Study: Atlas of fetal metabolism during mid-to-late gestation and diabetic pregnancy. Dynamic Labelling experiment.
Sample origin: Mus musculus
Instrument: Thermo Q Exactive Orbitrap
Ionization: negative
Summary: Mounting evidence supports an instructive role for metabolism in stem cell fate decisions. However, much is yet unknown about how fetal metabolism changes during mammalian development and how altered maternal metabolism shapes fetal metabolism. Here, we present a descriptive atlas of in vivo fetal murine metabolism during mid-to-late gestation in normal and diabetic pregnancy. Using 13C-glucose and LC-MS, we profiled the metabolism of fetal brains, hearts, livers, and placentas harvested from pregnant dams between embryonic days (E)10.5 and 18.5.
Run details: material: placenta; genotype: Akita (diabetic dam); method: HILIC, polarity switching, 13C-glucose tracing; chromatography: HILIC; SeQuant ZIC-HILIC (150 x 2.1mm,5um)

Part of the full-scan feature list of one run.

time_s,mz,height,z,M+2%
477,190.971,2.1e4,-,-
477,198.999,1.8e4,-,-
477,294.048,1.5e4,-,-
480,650.036,2.0e5,-,-
480,644.028,1.5e5,-,-
480,258.037,1.4e5,-,-
480,253.049,1.3e5,-,-
480,282.037,1.2e5,-,-
480,426.160,9.5e4,-,-
480,341.108,7.2e4,-,-
480,455.152,4.9e4,-,-
480,343.123,4.2e4,-,-
480,198.953,2.9e4,-,-
480,425.129,2.1e4,-,-
480,134.972,1.8e4,-,-
480,281.087,1.7e4,-,-
484,251.003,1.8e5,-,-
484,290.087,1.5e5,-,-
484,427.040,1.0e5,-,-
484,635.120,8.5e4,-,-
484,611.088,7.7e4,-,-
484,194.904,6.6e4,-,-
484,305.542,6.2e4,-,-
484,102.026,5.3e4,-,-
484,122.023,5.0e4,-,-
484,243.047,5.0e4,-,-
484,323.047,3.5e4,-,-
484,166.013,3.4e4,-,-
484,404.103,3.2e4,-,-
484,177.039,2.7e4,-,-
484,313.043,2.5e4,-,-
484,148.951,2.3e4,-,-
484,141.065,1.6e4,-,-
487,260.088,1.9e5,-,-
487,396.113,9.9e4,-,-
487,239.033,9.7e4,-,-
487,267.957,9.4e4,-,-
487,791.055,8.9e4,-,-
487,221.065,8.8e4,-,-
487,377.084,6.9e4,-,-
487,337.077,6.4e4,-,-
487,324.944,6.2e4,-,-
487,246.967,5.8e4,-,-
487,171.999,5.6e4,-,-
487,194.037,4.3e4,-,-
487,386.968,3.6e4,-,-
487,331.071,2.9e4,-,-
487,160.024,2.0e4,-,-
487,94.976,1.9e4,-,-
487,466.121,1.6e4,-,-
490,198.052,1.7e5,-,-
490,769.073,1.5e5,-,-
490,201.985,1.0e5,-,-
490,346.975,9.2e4,-,-
490,210.985,8.1e4,-,-
490,201.050,6.6e4,-,-
490,202.071,6.3e4,-,-
490,240.017,4.2e4,-,-
490,362.949,4.0e4,-,-
490,217.959,3.8e4,-,-
490,324.994,3.4e4,-,-
490,329.054,2.7e4,-,-
490,215.055,2.2e4,-,-
490,380.989,1.9e4,-,-
490,199.060,1.8e4,-,-
490,138.055,1.7e4,-,-
490,117.054,1.5e4,-,-
493,448.002,2.1e5,-,-
493,466.012,1.9e5,-,-
493,444.030,1.9e5,-,-
493,180.003,1.6e5,-,-
493,351.098,1.4e5,-,-
493,263.941,1.3e5,-,-
493,318.986,1.2e5,-,-
493,241.959,1.1e5,-,-
493,589.021,1.1e5,-,-
493,340.996,1.1e5,-,-
493,177.966,9.1e4,-,-
493,246.072,8.4e4,-,-
493,140.070,7.0e4,-,-
493,355.932,6.6e4,-,-
493,607.032,6.3e4,-,-
493,290.967,5.6e4,-,-
493,487.994,5.6e4,-,-
493,140.003,5.2e4,-,-
493,103.002,4.2e4,-,-
493,279.915,4.1e4,-,-
493,496.116,3.2e4,-,-
493,276.083,3.2e4,-,-
493,448.111,3.1e4,-,-
493,294.082,2.9e4,-,-
493,148.042,2.8e4,-,-
493,241.216,2.3e4,-,-
493,323.077,2.3e4,-,-
493,144.110,2.1e4,-,-
493,227.964,1.9e4,-,-
493,228.027,1.9e4,-,-
497,314.018,2.0e5,-,-
497,140.004,1.5e5,-,-
497,221.059,1.1e5,-,-
497,140.016,9.8e4,-,-
497,105.018,8.7e4,-,-
497,246.991,8.2e4,-,-
497,141.008,7.8e4,-,-
497,467.089,7.8e4,-,-
497,231.026,7.3e4,-,-
497,261.006,5.6e4,-,-
497,281.952,5.0e4,-,-
497,228.061,4.5e4,-,-
497,270.967,4.2e4,-,-
497,140.018,4.1e4,-,-
497,306.988,4.1e4,-,-
497,494.166,4.0e4,-,-
497,426.051,3.8e4,-,-
497,303.093,3.5e4,-,-
497,163.023,3.4e4,-,-
497,323.061,3.3e4,-,-
497,368.050,2.6e4,-,-
497,313.003,1.8e4,-,-
500,400.988,1.8e5,-,-
500,422.970,1.5e5,-,-
500,266.087,1.3e5,-,-
500,297.954,1.3e5,-,-
500,622.067,1.1e5,-,-
500,232.021,1.0e5,-,-
500,439.084,6.6e4,-,-
500,138.979,6.2e4,-,-
500,78.955,5.8e4,-,-
500,542.928,4.5e4,-,-
500,545.978,4.5e4,-,-
500,302.064,4.3e4,-,-
500,78.960,3.7e4,-,-
500,316.043,3.5e4,-,-
500,325.076,3.5e4,-,-
500,377.920,2.7e4,-,-
500,353.148,2.2e4,-,-
500,221.081,1.4e4,-,-
503,357.946,1.2e5,-,-
503,260.124,6.4e4,-,-
503,303.933,4.8e4,-,-
503,273.156,3.9e4,-,-
503,399.902,2.7e4,-,-
503,319.907,1.8e4,-,-
507,118.012,1.4e5,-,-
507,379.928,1.3e5,-,-
507,308.991,9.6e4,-,-
507,72.992,9.0e4,-,-
507,274.024,8.7e4,-,-
507,252.972,6.6e4,-,-
507,154.995,6.4e4,-,-
507,477.904,6.2e4,-,-
507,499.887,4.7e4,-,-
507,185.075,4.3e4,-,-
507,455.923,3.4e4,-,-
507,401.910,2.7e4,-,-
507,395.902,2.5e4,-,-
507,125.899,1.6e4,-,-
507,224.082,1.3e4,-,-
510,189.050,2.1e5,-,-
510,198.917,2.1e5,-,-
510,236.901,1.7e5,-,-
510,254.912,1.6e5,-,-
510,140.916,1.5e5,-,-
510,336.886,1.5e5,-,-
510,308.056,1.1e5,-,-
510,136.961,9.7e4,-,-
510,356.998,8.9e4,-,-
510,292.922,8.6e4,-,-
510,238.976,8.5e4,-,-
510,434.862,8.1e4,-,-
510,296.122,7.5e4,-,-
510,746.281,7.2e4,-,-
510,232.129,6.7e4,-,-
510,316.953,6.7e4,-,-
510,158.924,6.4e4,-,-
510,318.875,6.1e4,-,-
510,98.972,5.9e4,-,-
510,451.124,5.8e4,-,-
510,334.878,5.1e4,-,-
510,412.881,4.7e4,-,-
510,196.893,4.6e4,-,-
510,356.860,4.3e4,-,-
510,254.936,4.2e4,-,-
510,123.901,3.9e4,-,-
510,314.879,3.4e4,-,-
510,136.984,3.3e4,-,-
510,134.924,3.2e4,-,-
510,285.048,3.1e4,-,-
510,236.873,3.0e4,-,-
510,554.821,3.0e4,-,-
510,340.857,3.0e4,-,-
510,232.901,2.7e4,-,-
510,597.863,2.6e4,-,-
510,272.947,2.4e4,-,-
510,229.092,1.9e4,-,-
510,205.159,1.5e4,-,-
510,125.059,1.4e4,-,-
513,279.565,1.9e5,2,-
513,220.899,8.3e4,-,-
513,456.844,7.3e4,-,-
513,307.150,6.9e4,-,-
513,582.120,6.0e4,-,-
513,336.060,5.2e4,-,-
513,202.118,3.9e4,-,-
513,261.037,3.7e4,-,-
513,276.894,3.3e4,-,-
513,387.116,3.0e4,-,-
513,422.023,2.8e4,-,-
513,396.852,2.7e4,-,-
513,255.074,2.5e4,-,-
513,276.865,2.4e4,-,-
513,286.012,2.4e4,-,-
513,167.943,2.2e4,-,-
513,94.982,1.8e4,-,-
517,349.020,2.1e5,-,-
517,133.009,1.6e5,-,-
517,260.891,8.8e4,-,-
517,195.991,7.1e4,-,-
517,378.980,6.7e4,-,-
517,238.909,6.7e4,-,-
517,348.024,5.1e4,-,-
517,158.943,4.5e4,-,-
517,565.010,3.8e4,-,-
517,300.884,3.4e4,-,-
517,358.868,2.7e4,-,-
517,298.876,2.3e4,-,-
517,190.971,2.0e4,-,-
520,467.032,8.2e4,-,-
520,313.968,7.1e4,-,-
520,392.941,5.2e4,-,-
520,90.026,4.7e4,-,-
520,398.129,2.6e4,-,-
520,602.139,1.6e4,-,-
524,240.546,1.8e5,2,-
524,504.082,1.4e5,-,-
524,235.990,1.1e5,-,-
524,143.045,4.6e4,-,-
524,408.990,4.0e4,-,-
524,651.114,3.8e4,-,-
524,238.993,2.9e4,-,-
524,177.033,2.1e4,-,-
524,138.986,2.0e4,-,-
527,299.014,2.0e5,-,-
527,277.032,1.9e5,-,-
527,395.062,1.7e5,-,-
527,215.032,1.5e5,-,-
527,293.046,1.3e5,1,-
527,117.018,1.3e5,-,-
527,282.033,1.2e5,-,-
527,125.023,1.2e5,-,-
527,360.009,1.1e5,-,-
527,228.048,1.1e5,-,-
527,228.995,1.0e5,-,-
527,320.996,9.2e4,-,-
527,141.018,8.7e4,-,-
527,99.007,8.4e4,-,-
527,199.000,7.6e4,-,-
527,241.029,7.1e4,-,-
527,157.010,6.3e4,-,-
527,177.039,6.2e4,-,-
527,159.028,6.2e4,-,-
527,285.018,6.0e4,-,-
527,526.064,4.5e4,-,-
527,97.028,3.4e4,-,-
527,348.954,3.1e4,-,-
527,235.912,2.4e4,-,-
527,175.945,1.7e4,-,-
527,119.033,1.6e4,-,-
527,336.999,1.6e4,-,-
527,126.904,1.6e4,-,-
531,319.042,1.6e5,1,-
531,221.011,1.2e5,-,-
531,154.061,1.2e5,-,-
531,444.090,9.0e4,-,-
531,601.136,8.0e4,-,-
531,205.051,5.8e4,-,-
531,605.191,4.5e4,-,-
531,143.033,4.3e4,-,-
531,173.008,3.9e4,-,-
531,144.044,3.7e4,-,-
531,302.985,3.1e4,-,-
531,122.034,3.1e4,-,-
531,360.970,2.8e4,-,-
531,199.968,2.6e4,-,-
531,179.045,2.3e4,-,-
531,388.964,2.1e4,-,-
531,83.012,2.1e4,-,-
531,294.178,1.4e4,-,-
531,136.039,1.4e4,-,-
534,503.160,1.8e5,1,-
534,152.001,1.4e5,-,-
534,383.118,1.1e5,1,-
534,168.989,1.0e5,-,-
534,405.100,8.2e4,-,-
534,152.985,7.9e4,-,-
534,425.128,6.7e4,-,-
534,271.104,5.8e4,-,-
534,221.065,5.4e4,-,-
534,281.087,2.9e4,-,-
534,171.999,2.5e4,-,-
534,229.071,1.5e4,-,-
534,192.022,1.5e4,-,-
537,111.019,1.3e5,-,-
537,522.040,1.1e5,1,-
537,426.063,8.7e4,-,-
537,453.019,8.5e4,-,-
537,262.993,8.5e4,-,-
537,535.035,7.9e4,-,-
537,706.986,6.1e4,-,-
537,283.524,5.9e4,-,-
537,685.004,5.7e4,-,-
537,285.029,4.9e4,-,-
537,593.047,4.4e4,-,-
537,590.037,4.0e4,-,-
537,728.968,2.8e4,-,-
537,603.001,2.4e4,-,-
537,294.028,1.9e4,-,-
541,216.980,1.7e5,-,-
541,296.007,1.4e5,-,-
541,175.035,1.3e5,-,-
541,469.043,1.2e5,-,-
541,304.060,1.1e5,-,-
541,402.079,1.1e5,-,-
541,609.009,9.9e4,-,-
541,272.088,6.2e4,-,-
541,259.012,5.1e4,-,-
541,630.991,3.9e4,-,-
541,137.023,3.1e4,-,-
541,411.088,3.0e4,-,-
541,196.928,2.7e4,-,-
541,240.889,2.2e4,-,-
544,203.103,1.1e5,-,-
544,258.991,7.0e4,-,-
544,264.907,3.4e4,-,-
544,198.935,3.3e4,-,-
544,343.063,1.8e4,-,-
544,307.994,1.6e4,-,-
544,220.917,1.2e4,-,-
548,536.067,1.4e5,-,-
548,384.031,1.1e5,-,-
548,224.915,8.1e4,-,-
548,200.985,3.8e4,-,-
548,156.065,1.7e4,-,-
548,238.928,1.5e4,-,-
548,156.102,1.2e4,-,-
551,175.023,1.7e5,-,-
551,378.980,5.7e4,-,-
551,406.013,3.3e4,-,-
551,263.041,2.4e4,-,-
551,215.092,9.9e3,-,-
555,336.999,1.9e5,-,-
555,199.000,1.4e5,-,-
555,209.029,1.3e5,-,-
555,349.053,1.1e5,-,-
555,414.976,9.6e4,-,-
555,138.979,5.5e4,-,-
555,351.056,4.6e4,-,-
555,356.998,4.5e4,-,-
555,160.961,4.5e4,-,-
555,212.953,4.2e4,-,-
555,140.985,1.9e4,-,-
555,94.028,1.3e4,-,-
555,240.142,1.2e4,-,-
555,149.059,1.2e4,-,-
558,139.006,1.3e5,-,-
558,346.054,1.3e5,-,-
558,252.923,1.2e5,-,-
558,625.945,9.2e4,-,-
558,312.890,9.0e4,-,-
558,571.932,8.5e4,-,-
558,291.083,7.8e4,-,-
558,647.927,7.8e4,-,-
558,669.909,6.0e4,-,-
558,543.942,5.8e4,-,-
558,158.924,5.8e4,-,-
558,323.027,5.0e4,-,-
558,189.087,4.8e4,-,-
558,593.914,4.6e4,-,-
558,265.147,4.5e4,-,-
558,103.002,4.5e4,-,-
558,565.924,4.4e4,-,-
558,298.023,4.2e4,-,-
558,294.879,3.9e4,-,-
558,330.901,2.9e4,-,-
558,312.171,2.7e4,-,-
558,118.997,2.6e4,-,-
558,136.990,2.4e4,-,-
558,215.055,2.2e4,-,-
558,291.199,1.6e4,-,-
558,338.886,1.5e4,-,-
558,277.183,1.4e4,-,-
558,138.055,1.2e4,-,-
562,317.098,1.7e5,-,-
562,271.999,7.4e4,-,-
562,307.150,7.2e4,-,-
562,308.977,5.3e4,-,-
562,424.975,4.4e4,-,-
562,318.093,4.2e4,-,-
562,211.000,4.1e4,-,-
562,187.107,3.3e4,-,-
